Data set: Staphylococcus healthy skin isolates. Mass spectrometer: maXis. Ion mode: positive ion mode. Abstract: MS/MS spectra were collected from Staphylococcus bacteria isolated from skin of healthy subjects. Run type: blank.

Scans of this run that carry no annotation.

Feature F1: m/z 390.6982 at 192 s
171.1124 : 999, 143.1165 : 551, 143.0947 : 296, 306.1426 : 296, 298.1136 : 275, 195.1093 : 271, 227.1436 : 271, 170.0449 : 263, 115.0844 : 259, 224.0984 : 259, 86.0940 : 255, 263.1160 : 247, 172.0935 : 243, 284.0639 : 243, 97.0208 : 234, 364.8549 : 234, 268.1604 : 230, 148.0597 : 226

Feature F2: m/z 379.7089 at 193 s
171.1131 : 999, 217.1369 : 837, 227.0954 : 741, 268.1674 : 678, 344.1947 : 490, 118.0791 : 439, 245.1237 : 372, 326.1743 : 286, 273.1645 : 283, 143.1178 : 277, 313.2142 : 277, 344.1584 : 267, 229.1141 : 248, 211.1542 : 229, 183.1102 : 220, 102.0576 : 216, 219.1397 : 188, 116.0570 : 169

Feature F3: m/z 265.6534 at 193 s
86.0999 : 999, 256.1483 : 986, 243.1549 : 789, 132.1024 : 678, 127.0891 : 544, 155.0860 : 480, 245.1288 : 459, 120.0854 : 394, 214.1152 : 360, 217.1328 : 296, 257.1554 : 296, 200.1109 : 283, 186.1121 : 279, 184.1315 : 257, 173.1303 : 249, 251.1313 : 232, 199.1307 : 197, 229.1518 : 197

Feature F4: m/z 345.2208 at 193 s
229.1601 : 999, 223.1533 : 586, 116.0736 : 430, 251.1536 : 417, 110.0746 : 203, 230.1573 : 158, 206.1297 : 98, 252.1535 : 97, 296.2352 : 89, 178.1301 : 84, 211.1518 : 62, 138.0594 : 59, 224.1551 : 56, 211.1327 : 50, 86.0982 : 49, 324.1609 : 49, 110.0406 : 48, 136.0743 : 48

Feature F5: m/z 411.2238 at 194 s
241.0850 : 999, 272.1596 : 668, 169.1323 : 494, 213.0849 : 357, 367.2497 : 292, 368.2309 : 268, 385.2471 : 266, 409.1946 : 235, 195.0704 : 208, 155.0817 : 198, 102.0594 : 180, 273.1587 : 180, 254.1486 : 178, 320.1364 : 168, 338.1378 : 149, 239.0494 : 147, 216.1362 : 139, 242.0816 : 131

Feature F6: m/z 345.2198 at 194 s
229.1572 : 999, 251.1514 : 489, 223.1558 : 286, 110.0737 : 156, 116.0710 : 145, 252.1574 : 122, 230.1602 : 97, 178.1315 : 84, 206.1292 : 50, 93.0465 : 41, 234.1239 : 33, 231.1617 : 31, 224.1613 : 30, 111.0691 : 30, 319.2065 : 24, 261.1404 : 20

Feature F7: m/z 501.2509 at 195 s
230.1150 : 999, 173.1216 : 299, 215.1382 : 253, 233.1264 : 203, 231.1096 : 157, 211.1430 : 156, 337.2286 : 144, 231.1323 : 108, 365.2176 : 102, 262.1283 : 98, 313.1469 : 98, 377.1978 : 97, 170.1327 : 94, 127.0911 : 87, 289.1730 : 87, 332.1206 : 87, 437.2097 : 86, 212.1085 : 85

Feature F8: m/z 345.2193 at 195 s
229.1533 : 999, 251.1494 : 604, 110.0727 : 369, 223.1584 : 288, 116.0706 : 277, 230.1609 : 150, 252.1516 : 132, 211.1404 : 69, 224.1591 : 59, 183.1507 : 58, 229.1017 : 55, 234.1195 : 53, 138.0706 : 51, 231.1633 : 51, 224.1122 : 50, 319.1636 : 48, 193.1478 : 45, 166.0273 : 42

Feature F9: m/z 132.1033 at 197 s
132.1005 : 999, 122.0152 : 389, 106.3478 : 298, 86.0974 : 267

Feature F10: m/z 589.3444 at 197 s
215.1332 : 999, 469.3009 : 300, 215.0878 : 148, 187.1011 : 139, 468.1511 : 126, 507.2816 : 122, 515.1509 : 120, 360.1845 : 118, 199.1890 : 113, 328.1723 : 111, 360.1559 : 107, 229.1522 : 105, 265.1599 : 105, 492.3122 : 105, 283.2144 : 103, 332.1666 : 101, 185.0920 : 100, 247.8763 : 100

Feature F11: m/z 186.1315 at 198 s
163.1143 : 999, 164.1228 : 364, 113.9263 : 332, 132.9606 : 267, 146.1023 : 235, 169.1228 : 198, 181.1283 : 178, 162.9439 : 150, 117.9747 : 101, 127.0993 : 44

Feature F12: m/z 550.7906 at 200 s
230.1130 : 999, 337.2234 : 195, 231.1116 : 123, 235.1401 : 117, 217.1323 : 112, 263.1405 : 80, 183.1466 : 80, 252.1339 : 67, 365.2206 : 61, 213.0860 : 56, 136.0751 : 51, 245.1284 : 49, 399.2031 : 41, 261.1236 : 31, 264.1452 : 31, 360.1959 : 30, 230.0405 : 29, 479.2541 : 26

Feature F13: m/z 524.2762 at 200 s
245.1103 : 999, 199.1454 : 579, 217.1306 : 288, 171.1475 : 281, 480.4815 : 147, 425.2124 : 146, 480.2657 : 144, 171.1187 : 138, 167.1225 : 112, 325.1920 : 110, 455.2637 : 105, 246.1167 : 98, 364.1740 : 97, 425.7084 : 97, 179.0428 : 95, 200.1408 : 95, 453.1905 : 89, 472.2817 : 89

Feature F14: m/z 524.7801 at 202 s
229.1565 : 999, 245.1148 : 427, 171.1537 : 204, 312.1890 : 192, 341.1815 : 189, 116.0585 : 184, 98.0587 : 179, 162.1013 : 176, 191.0924 : 164, 120.0816 : 158, 486.2700 : 158, 480.2609 : 153, 335.2479 : 151, 132.1061 : 148, 199.1416 : 148, 326.1664 : 148, 425.2260 : 148, 205.0990 : 146

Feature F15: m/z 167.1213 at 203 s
139.1205 : 999, 84.9581 : 835, 143.9621 : 596, 163.0116 : 567, 143.9849 : 507, 162.0072 : 447, 125.9857 : 224

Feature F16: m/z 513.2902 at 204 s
245.1161 : 999, 171.1470 : 215, 344.1816 : 213, 227.1104 : 152, 199.1440 : 149, 245.0662 : 141, 246.0820 : 133, 472.2984 : 127, 246.1231 : 125, 217.1318 : 123, 487.2809 : 120, 116.0774 : 110, 396.2183 : 110, 401.1533 : 107, 455.2763 : 106, 98.0601 : 99, 375.2480 : 95, 255.1689 : 84

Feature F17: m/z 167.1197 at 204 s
167.1206 : 999, 162.0076 : 253, 143.9730 : 112, 125.9842 : 109, 126.0471 : 54

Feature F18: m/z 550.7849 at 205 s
230.1125 : 999, 136.0746 : 227, 469.2021 : 168, 231.1096 : 157, 229.1644 : 151, 365.2106 : 142, 327.2112 : 140, 400.2054 : 140, 183.1521 : 130, 323.1403 : 127, 213.1221 : 123, 203.1085 : 119, 235.1459 : 110, 244.1418 : 110, 263.1293 : 106, 346.0980 : 106, 235.1175 : 104, 507.2703 : 102

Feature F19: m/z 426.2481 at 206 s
229.1526 : 999, 230.1628 : 246, 116.0745 : 220, 331.1623 : 125, 254.1122 : 123, 361.0061 : 123, 212.0355 : 119, 172.0043 : 105, 182.1035 : 101, 413.2619 : 93, 229.1149 : 89, 265.1606 : 89, 311.0693 : 89, 298.1615 : 81, 285.1638 : 79, 409.2449 : 79, 180.0726 : 77, 228.1698 : 77

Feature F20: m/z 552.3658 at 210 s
229.1511 : 999, 211.1404 : 582, 235.1389 : 218, 299.9492 : 206, 230.1198 : 179, 550.7445 : 170, 259.9387 : 165, 215.1421 : 145, 117.1572 : 141, 322.0833 : 141, 143.9050 : 138, 193.0308 : 136, 298.1727 : 131, 550.3384 : 128, 228.8152 : 126, 230.1557 : 126, 235.9798 : 126, 167.1467 : 124

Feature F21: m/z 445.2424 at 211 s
229.1523 : 999, 235.1297 : 752, 383.2254 : 539, 236.1477 : 498, 399.1840 : 477, 286.1640 : 448, 383.2710 : 365, 136.0779 : 342, 217.1343 : 333, 400.1692 : 286, 360.1881 : 265, 361.2001 : 265, 245.1278 : 242, 409.1913 : 239, 247.1431 : 224, 263.1458 : 224, 245.0964 : 221, 155.0608 : 197

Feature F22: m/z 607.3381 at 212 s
230.1148 : 999, 594.3208 : 142, 231.1212 : 133, 213.0867 : 82, 252.1299 : 77, 376.2211 : 70, 245.1352 : 70, 211.0913 : 68, 337.2247 : 63, 450.3059 : 63, 217.1389 : 62, 595.3332 : 62, 380.2090 : 61, 142.1239 : 60, 545.9922 : 59, 455.2529 : 56, 479.1707 : 48, 377.2100 : 47

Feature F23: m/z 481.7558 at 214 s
120.0818 : 999, 223.1084 : 877, 471.2247 : 248, 227.0888 : 227, 217.1261 : 194, 326.1681 : 192, 227.1145 : 153, 171.1109 : 140, 224.1061 : 135, 415.2499 : 124, 245.1258 : 121, 342.1752 : 105, 327.1762 : 104, 217.1007 : 87, 451.1942 : 83, 326.1262 : 81, 199.1095 : 80, 269.1846 : 80

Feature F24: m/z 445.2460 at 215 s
263.1357 : 999, 229.1547 : 924, 383.2292 : 813, 235.1396 : 673, 245.1242 : 521, 217.1322 : 515, 286.1799 : 444, 236.1436 : 381, 173.1221 : 318, 254.1455 : 235, 302.1529 : 215, 384.2175 : 215, 120.0693 : 198, 233.1003 : 186, 287.1829 : 186, 239.0726 : 180, 102.0579 : 175, 128.1062 : 172

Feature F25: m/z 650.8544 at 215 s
230.1119 : 999, 201.1269 : 322, 337.2218 : 254, 300.1795 : 241, 463.2700 : 201, 594.3339 : 140, 213.0835 : 137, 255.1591 : 125, 594.2979 : 125, 217.1307 : 123, 245.1193 : 119, 338.2359 : 118, 463.2311 : 112, 173.1383 : 110, 231.1142 : 110, 595.3234 : 96, 497.2737 : 94, 244.1262 : 93

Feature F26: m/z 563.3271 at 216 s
344.1791 : 999, 118.0851 : 800, 227.1068 : 679, 199.1480 : 647, 345.1833 : 633, 171.1533 : 574, 455.2616 : 384, 342.1758 : 378, 199.1066 : 322, 245.1228 : 267, 473.2405 : 267, 487.2471 : 258, 358.2244 : 255, 229.1224 : 208, 200.1148 : 205, 504.2872 : 202, 218.1357 : 188, 326.1706 : 176

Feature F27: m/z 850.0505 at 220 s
807.9816 : 999, 543.9481 : 168, 675.9420 : 154, 563.9573 : 117, 807.8899 : 114, 808.9781 : 102, 359.9334 : 90, 807.8478 : 90, 299.9229 : 88, 633.1487 : 78, 809.0306 : 78, 251.0775 : 68, 639.2496 : 67, 431.8890 : 64, 254.9420 : 62, 288.9309 : 62, 175.9855 : 61, 228.9338 : 58

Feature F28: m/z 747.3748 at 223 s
376.1835 : 999, 233.1251 : 552, 747.3669 : 481, 632.3140 : 372, 261.1177 : 299, 469.2528 : 297, 633.3170 : 252, 234.1251 : 177, 262.1324 : 159, 377.1884 : 159, 630.2847 : 128, 713.3239 : 110, 744.4128 : 110, 366.0781 : 103, 657.3165 : 103, 279.1337 : 100, 604.3295 : 100, 215.1410 : 96

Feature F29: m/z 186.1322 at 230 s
186.1357 : 999, 163.1229 : 495, 163.1024 : 366, 145.1083 : 334, 181.1346 : 328, 112.1141 : 235, 91.0377 : 202, 86.0998 : 180, 160.9786 : 154, 163.0675 : 154, 164.1194 : 148, 146.1117 : 109, 162.0144 : 109

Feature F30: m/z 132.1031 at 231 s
132.1046 : 999, 86.1017 : 161

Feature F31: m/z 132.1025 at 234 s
86.0987 : 999, 132.1065 : 638, 113.9664 : 190, 122.0211 : 157

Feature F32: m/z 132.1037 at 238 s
132.1054 : 999, 86.0942 : 197

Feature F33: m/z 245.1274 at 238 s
245.1265 : 999, 203.0340 : 250, 204.0287 : 188, 185.1536 : 182, 233.0215 : 179, 136.0014 : 165, 155.1068 : 153, 109.0874 : 129, 191.1076 : 123, 204.9203 : 109, 170.0971 : 97, 203.8217 : 76, 199.1364 : 73, 132.0489 : 71, 203.8722 : 41

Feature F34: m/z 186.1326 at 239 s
163.1073 : 999, 164.1074 : 278, 181.1222 : 278, 180.8703 : 188, 161.9710 : 173, 82.0631 : 170, 145.1110 : 170, 182.1236 : 170, 89.0457 : 166, 86.0997 : 157

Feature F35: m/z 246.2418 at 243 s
203.0238 : 999, 125.0894 : 697, 153.0547 : 604, 206.0539 : 569, 242.0520 : 546, 219.0416 : 523, 172.1117 : 302

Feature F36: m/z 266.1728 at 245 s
244.0534 : 999, 151.1449 : 897, 165.1611 : 285

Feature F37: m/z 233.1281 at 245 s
233.1321 : 999, 155.0879 : 173, 203.0987 : 122, 218.1144 : 120, 217.1018 : 110, 186.0222 : 91, 191.0953 : 91, 179.0811 : 88, 210.9857 : 88, 197.1201 : 86, 229.9878 : 85, 178.0854 : 78, 174.0443 : 75, 231.1181 : 66, 205.1037 : 63, 105.0684 : 59, 204.0922 : 49, 218.1803 : 36

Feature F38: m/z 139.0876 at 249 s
139.0872 : 999, 120.2251 : 45

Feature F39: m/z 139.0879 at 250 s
139.0851 : 999, 120.0486 : 211

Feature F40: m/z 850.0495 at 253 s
808.0063 : 999, 850.0470 : 488, 808.9935 : 122, 563.9491 : 106, 675.9697 : 97, 807.9086 : 92, 225.8972 : 91, 543.9744 : 80, 675.9960 : 77, 175.9031 : 70, 84.0781 : 63, 202.2175 : 62, 398.1597 : 54, 807.8622 : 54, 246.9119 : 51, 366.9985 : 48, 583.9614 : 48, 236.9628 : 47

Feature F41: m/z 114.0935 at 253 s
114.0974 : 999, 85.0625 : 262

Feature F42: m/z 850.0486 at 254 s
807.9943 : 999, 850.0533 : 420, 809.0145 : 349, 675.9806 : 164, 392.9411 : 114, 543.9658 : 108, 173.9915 : 100, 807.8698 : 98, 563.9841 : 97, 246.9222 : 94, 583.9752 : 94, 167.9440 : 92, 561.9854 : 80, 810.0094 : 76, 431.9231 : 75, 675.9286 : 74, 212.1076 : 70, 530.2012 : 69

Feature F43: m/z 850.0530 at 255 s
808.0092 : 999, 675.9966 : 167, 808.9628 : 154, 809.0120 : 153, 471.9589 : 131, 807.9211 : 127, 543.9722 : 121, 391.9377 : 115, 236.9611 : 111, 675.9621 : 111, 227.9254 : 92, 175.9852 : 73, 807.8188 : 72, 431.9448 : 71, 617.0952 : 67, 247.0080 : 65, 184.9909 : 64, 429.9274 : 62

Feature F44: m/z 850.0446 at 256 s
807.9969 : 999, 850.0479 : 384, 808.9978 : 246, 675.9791 : 92, 175.9916 : 70, 675.9205 : 66, 431.9607 : 65, 359.9276 : 61, 810.0009 : 61, 318.9072 : 59, 265.0123 : 52, 340.9407 : 48, 227.9272 : 48, 695.9771 : 47, 808.8876 : 46, 225.9223 : 44, 299.9282 : 43, 471.9393 : 43

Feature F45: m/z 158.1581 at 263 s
158.1557 : 999, 130.0641 : 72, 115.9596 : 55

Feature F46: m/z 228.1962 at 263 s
228.1989 : 999, 193.1582 : 317, 95.0884 : 157, 109.1047 : 136, 141.0947 : 124, 199.0789 : 124, 175.1509 : 122, 191.1511 : 118, 220.0260 : 118, 184.1361 : 94, 141.1147 : 83, 205.9462 : 77, 212.1772 : 63, 211.1200 : 51

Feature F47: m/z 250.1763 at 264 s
247.0581 : 999, 221.0543 : 841, 151.9784 : 806, 228.8693 : 631

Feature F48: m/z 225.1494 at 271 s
225.1523 : 999, 215.0266 : 82, 180.0120 : 18

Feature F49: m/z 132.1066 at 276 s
86.0977 : 999, 87.0995 : 686

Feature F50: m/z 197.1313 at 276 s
197.1282 : 999, 169.1358 : 134, 179.0098 : 13, 179.1114 : 10

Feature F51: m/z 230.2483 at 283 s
230.2456 : 999, 181.1013 : 295

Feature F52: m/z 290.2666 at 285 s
290.2694 : 999, 207.1350 : 221, 242.2172 : 197, 229.1099 : 176, 242.2377 : 167, 118.0639 : 137, 165.1449 : 110, 243.8033 : 54

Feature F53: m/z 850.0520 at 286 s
808.0040 : 999, 850.0460 : 466, 808.9948 : 210, 431.9518 : 190, 543.9685 : 108, 299.9386 : 97, 807.7144 : 93, 226.1248 : 88, 230.9283 : 88, 543.9995 : 87, 482.0120 : 84, 245.9367 : 79, 700.5927 : 79, 451.9343 : 78, 675.9534 : 75, 791.1094 : 74, 809.9972 : 72, 583.9935 : 70

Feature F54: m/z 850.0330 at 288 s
808.0064 : 999, 809.0113 : 276, 675.9728 : 169, 543.9730 : 129, 655.9910 : 108, 675.9150 : 100, 409.0098 : 96, 319.9442 : 92, 359.9628 : 85, 232.9203 : 80, 267.1191 : 80, 348.9810 : 80, 504.0006 : 80, 166.0314 : 74, 807.8923 : 73, 411.9501 : 67, 656.9818 : 66, 258.9427 : 63

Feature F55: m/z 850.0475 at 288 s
808.0054 : 999, 850.0542 : 457, 808.9967 : 148, 808.9518 : 95, 675.9884 : 88, 807.8738 : 83, 233.1264 : 77, 299.9308 : 75, 245.9346 : 66, 675.9059 : 64, 543.9562 : 62, 227.9251 : 59, 523.9656 : 58, 563.9718 : 53, 475.1254 : 49, 370.9649 : 47, 809.9610 : 45, 696.9821 : 44

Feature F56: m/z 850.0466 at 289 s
808.0130 : 999, 850.0426 : 571, 809.0163 : 235, 675.9853 : 144, 543.9532 : 128, 807.9058 : 119, 807.8599 : 103, 808.9477 : 81, 319.9284 : 79, 245.9288 : 74, 266.9093 : 64, 233.1275 : 62, 563.9543 : 62, 676.9624 : 59, 268.9291 : 53, 313.0605 : 53, 337.9609 : 53, 583.9583 : 53

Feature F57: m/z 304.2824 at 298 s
304.2842 : 999, 263.1018 : 233, 282.1415 : 156, 208.8997 : 126, 198.0777 : 119, 104.0962 : 114, 264.1206 : 107, 275.1568 : 107, 267.2616 : 61

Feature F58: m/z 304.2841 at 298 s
304.2876 : 999, 122.0794 : 268, 302.2341 : 186, 289.1837 : 119, 285.2075 : 112, 102.0552 : 110, 278.2206 : 110, 247.1247 : 99, 263.0733 : 89, 263.1148 : 82

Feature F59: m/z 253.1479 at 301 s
253.1501 : 999, 225.1509 : 703, 86.0983 : 160, 182.1021 : 119, 226.1675 : 94, 217.2008 : 82, 236.9467 : 66, 238.9135 : 37

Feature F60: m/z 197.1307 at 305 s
197.1294 : 999, 169.1377 : 58, 165.0711 : 48, 98.0645 : 46, 179.1445 : 42, 179.0598 : 31
